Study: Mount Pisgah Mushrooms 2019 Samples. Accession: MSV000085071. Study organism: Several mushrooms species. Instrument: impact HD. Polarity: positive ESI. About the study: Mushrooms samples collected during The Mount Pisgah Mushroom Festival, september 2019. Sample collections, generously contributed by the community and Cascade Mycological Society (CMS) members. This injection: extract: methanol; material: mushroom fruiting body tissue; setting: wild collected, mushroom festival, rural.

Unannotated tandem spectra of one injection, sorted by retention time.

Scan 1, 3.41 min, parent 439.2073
Masse 156.0540 Int. 15.8
Masse 185.0779 Int. 15.6
Masse 210.0550 Int. 14.0
Masse 359.0540 Int. 25.5
Masse 365.2708 Int. 100.0
Masse 365.6777 Int. 41.8
Masse 366.1790 Int. 20.3
Masse 366.2740 Int. 31.2
Masse 392.2820 Int. 21.0
Masse 395.2152 Int. 76.3
Masse 395.7171 Int. 38.9
Masse 396.2168 Int. 15.0
Masse 418.1298 Int. 34.9
Masse 423.3138 Int. 13.4
Masse 436.3472 Int. 79.9
Masse 437.2606 Int. 13.4
Masse 437.2948 Int. 22.9
Masse 437.3501 Int. 33.8

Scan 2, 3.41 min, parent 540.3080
Masse 127.0065 Int. 16.5
Masse 145.0189 Int. 5.9
Masse 185.0773 Int. 8.5
Masse 186.0851 Int. 5.2
Masse 293.1985 Int. 8.4
Masse 419.2298 Int. 8.6
Masse 435.2266 Int. 5.1
Masse 437.2411 Int. 100.0
Masse 438.2444 Int. 32.6
Masse 439.2431 Int. 8.6
Masse 494.3013 Int. 9.1
Masse 496.3166 Int. 83.6
Masse 497.3202 Int. 28.7
Masse 498.3260 Int. 12.2
Masse 540.3137 Int. 4.6

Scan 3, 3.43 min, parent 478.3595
Masse 110.0436 Int. 5.5
Masse 156.0538 Int. 7.8
Masse 168.0548 Int. 8.8
Masse 321.2429 Int. 6.3
Masse 399.2680 Int. 18.4
Masse 400.2699 Int. 4.4
Masse 407.2834 Int. 100.0
Masse 408.2868 Int. 27.9
Masse 431.2956 Int. 7.3
Masse 445.2755 Int. 12.9
Masse 478.3595 Int. 50.6

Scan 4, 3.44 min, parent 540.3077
Masse 127.0066 Int. 16.4
Masse 145.0189 Int. 20.8
Masse 185.0777 Int. 14.9
Masse 293.1982 Int. 5.2
Masse 419.2292 Int. 14.6
Masse 420.2328 Int. 4.5
Masse 437.2409 Int. 45.2
Masse 438.2439 Int. 13.0
Masse 494.3009 Int. 9.3
Masse 496.3163 Int. 100.0
Masse 497.3195 Int. 34.0
Masse 498.3185 Int. 9.1

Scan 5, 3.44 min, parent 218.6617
Masse 72.0484 Int. 48.6
Masse 84.0498 Int. 30.4
Masse 95.0302 Int. 52.0
Masse 110.0444 Int. 80.1
Masse 121.0497 Int. 25.9
Masse 135.0660 Int. 31.4
Masse 139.0614 Int. 100.0
Masse 140.0692 Int. 41.7
Masse 149.0844 Int. 36.5
Masse 150.0910 Int. 26.5
Masse 156.0536 Int. 28.4
Masse 165.0785 Int. 25.7
Masse 166.0884 Int. 27.2
Masse 179.0961 Int. 94.1
Masse 193.1126 Int. 74.2
Masse 195.1290 Int. 27.4
Masse 205.1528 Int. 26.9
Masse 207.1299 Int. 69.8

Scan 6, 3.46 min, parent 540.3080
Masse 127.0065 Int. 20.3
Masse 145.0190 Int. 20.3
Masse 185.0776 Int. 14.9
Masse 186.0838 Int. 4.6
Masse 293.1982 Int. 10.7
Masse 419.2295 Int. 17.2
Masse 420.2324 Int. 4.5
Masse 435.2246 Int. 4.8
Masse 437.2409 Int. 74.1
Masse 438.2444 Int. 21.9
Masse 439.2420 Int. 5.8
Masse 481.2339 Int. 4.7
Masse 494.3011 Int. 5.7
Masse 496.3162 Int. 100.0
Masse 497.3193 Int. 33.9
Masse 498.3202 Int. 9.8
Masse 540.3090 Int. 4.3

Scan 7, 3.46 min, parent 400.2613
Masse 83.0545 Int. 5.0
Masse 139.0869 Int. 21.9
Masse 142.0983 Int. 7.4
Masse 156.1152 Int. 100.0
Masse 157.0625 Int. 7.4
Masse 157.1183 Int. 11.1
Masse 184.1125 Int. 8.4
Masse 200.1453 Int. 4.9
Masse 202.1244 Int. 44.9
Masse 203.1279 Int. 5.0
Masse 210.1297 Int. 6.2
Masse 226.1263 Int. 6.4
Masse 228.1419 Int. 12.3
Masse 238.1635 Int. 4.8
Masse 284.1716 Int. 5.5
Masse 293.1979 Int. 13.1
Masse 398.2796 Int. 9.6
Masse 400.2614 Int. 10.7

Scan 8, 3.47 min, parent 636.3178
Masse 161.9995 Int. 8.0
Masse 179.0274 Int. 20.4
Masse 211.1143 Int. 7.7
Masse 223.1154 Int. 17.0
Masse 233.0421 Int. 7.3
Masse 275.1866 Int. 10.7
Masse 293.1981 Int. 100.0
Masse 294.2017 Int. 20.3
Masse 308.0786 Int. 23.9

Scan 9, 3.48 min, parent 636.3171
Masse 161.9995 Int. 8.7
Masse 163.0892 Int. 4.1
Masse 179.0276 Int. 20.8
Masse 211.1145 Int. 9.0
Masse 223.1154 Int. 20.2
Masse 233.0422 Int. 7.8
Masse 275.1866 Int. 12.1
Masse 293.1982 Int. 100.0
Masse 294.2016 Int. 20.5
Masse 308.0787 Int. 22.4

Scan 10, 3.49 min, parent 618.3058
Masse 139.0870 Int. 13.7
Masse 155.0833 Int. 20.4
Masse 161.9994 Int. 16.9
Masse 163.0894 Int. 5.1
Masse 173.0955 Int. 9.4
Masse 179.0275 Int. 40.2
Masse 193.1017 Int. 10.6
Masse 211.1145 Int. 24.9
Masse 223.1154 Int. 23.8
Masse 233.0418 Int. 13.1
Masse 275.1863 Int. 17.6
Masse 293.1983 Int. 100.0
Masse 294.2015 Int. 19.2
Masse 295.2120 Int. 5.5
Masse 308.0782 Int. 35.4
Masse 311.2089 Int. 6.5
Masse 455.2529 Int. 5.8
Masse 540.0027 Int. 7.6

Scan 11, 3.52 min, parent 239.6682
Masse 72.0492 Int. 20.2
Masse 84.0505 Int. 22.3
Masse 87.0139 Int. 33.4
Masse 95.0309 Int. 38.7
Masse 109.0473 Int. 23.5
Masse 110.0437 Int. 47.1
Masse 121.0495 Int. 20.0
Masse 135.0661 Int. 21.9
Masse 149.0821 Int. 28.9
Masse 163.1004 Int. 28.0
Masse 176.1227 Int. 22.2
Masse 177.1177 Int. 33.6
Masse 205.1493 Int. 33.9
Masse 219.1666 Int. 40.1
Masse 221.1112 Int. 23.8
Masse 233.1839 Int. 100.0
Masse 235.2009 Int. 23.2
Masse 237.1787 Int. 24.8

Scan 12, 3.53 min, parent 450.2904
Masse 95.0307 Int. 7.1
Masse 110.0435 Int. 69.4
Masse 111.0495 Int. 6.9
Masse 112.0592 Int. 4.0
Masse 156.0537 Int. 96.2
Masse 157.0589 Int. 9.0
Masse 222.1422 Int. 32.3
Masse 223.1451 Int. 4.0
Masse 311.2334 Int. 4.7
Masse 363.2550 Int. 4.6
Masse 381.2661 Int. 13.2
Masse 388.2866 Int. 7.3
Masse 402.2684 Int. 4.7
Masse 404.2833 Int. 26.9
Masse 405.2851 Int. 7.6
Masse 406.2981 Int. 7.6
Masse 448.2731 Int. 5.8
Masse 450.2907 Int. 100.0
